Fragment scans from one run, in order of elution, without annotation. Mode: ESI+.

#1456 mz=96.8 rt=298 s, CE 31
55.2 : 0.455, 67.2 : 0.143, 69.2 : 1.000, 79.1 : 0.255

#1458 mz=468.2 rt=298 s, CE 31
383.3 : 0.053, 393.3 : 0.104, 435.2 : 0.052, 449.3 : 0.060, 451.0 : 1.000

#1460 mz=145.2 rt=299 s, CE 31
85.1 : 1.000, 86.1 : 0.058, 103.1 : 0.044, 127.0 : 0.512

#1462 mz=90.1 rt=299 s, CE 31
60.9 : 0.048, 61.9 : 0.420, 72.1 : 1.000

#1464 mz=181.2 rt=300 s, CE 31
133.1 : 0.597, 134.1 : 1.000, 135.1 : 0.267, 149.0 : 0.069, 162.0 : 0.047, 163.1 : 0.057

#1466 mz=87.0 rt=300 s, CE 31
55.1 : 0.567, 57.2 : 0.075, 69.2 : 1.000

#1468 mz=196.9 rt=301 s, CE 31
95.1 : 0.057, 109.1 : 0.079, 121.1 : 0.043, 123.2 : 0.110, 137.1 : 0.208, 138.1 : 0.056, 139.2 : 0.068, 141.2 : 0.077, 150.2 : 0.079, 151.2 : 0.371, 153.1 : 0.069, 154.0 : 0.212, 155.2 : 0.060, 161.2 : 0.060, 164.0 : 0.178, 165.1 : 0.094, 167.2 : 0.070, 168.2 : 0.042, 169.2 : 0.071, 178.1 : 0.280, 179.1 : 1.000

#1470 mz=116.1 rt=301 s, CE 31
70.1 : 1.000, 84.0 : 0.068

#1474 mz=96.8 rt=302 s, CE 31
55.1 : 1.000, 67.9 : 0.123, 69.2 : 0.725, 79.2 : 0.343, 96.9 : 0.079

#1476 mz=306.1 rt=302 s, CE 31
145.0 : 0.060, 216.5 : 0.061, 221.2 : 0.041, 229.0 : 0.042, 233.2 : 0.044, 245.1 : 0.072, 247.2 : 0.058, 249.2 : 0.136, 250.2 : 0.042, 257.2 : 0.052, 259.1 : 0.187, 260.3 : 0.052, 261.1 : 0.103, 263.1 : 0.104, 269.3 : 0.066, 271.1 : 1.000, 273.1 : 0.259, 274.2 : 0.073, 275.1 : 0.199, 277.1 : 0.154, 278.2 : 0.052, 279.2 : 0.075, 287.1 : 0.453, 288.3 : 0.329, 289.1 : 0.706, 291.0 : 0.041, 292.8 : 0.061, 306.2 : 0.062

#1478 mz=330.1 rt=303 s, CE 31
295.1 : 1.000, 312.4 : 0.048

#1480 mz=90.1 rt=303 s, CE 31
58.3 : 0.074, 61.2 : 0.189, 62.0 : 0.526, 72.1 : 1.000, 90.0 : 0.062

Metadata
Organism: Rattus norvegicus
Instrument: Thermo Q Exactive Orbitrap
Sample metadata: method: positive mode, reversed phase C18-PFP; material: brain tissue; chromatography: Reversed phase; ACE Excel 2 C18-PFP (100 x 2.1mm, 2um)
Study: Cocaine administration and withdrawal
Accession: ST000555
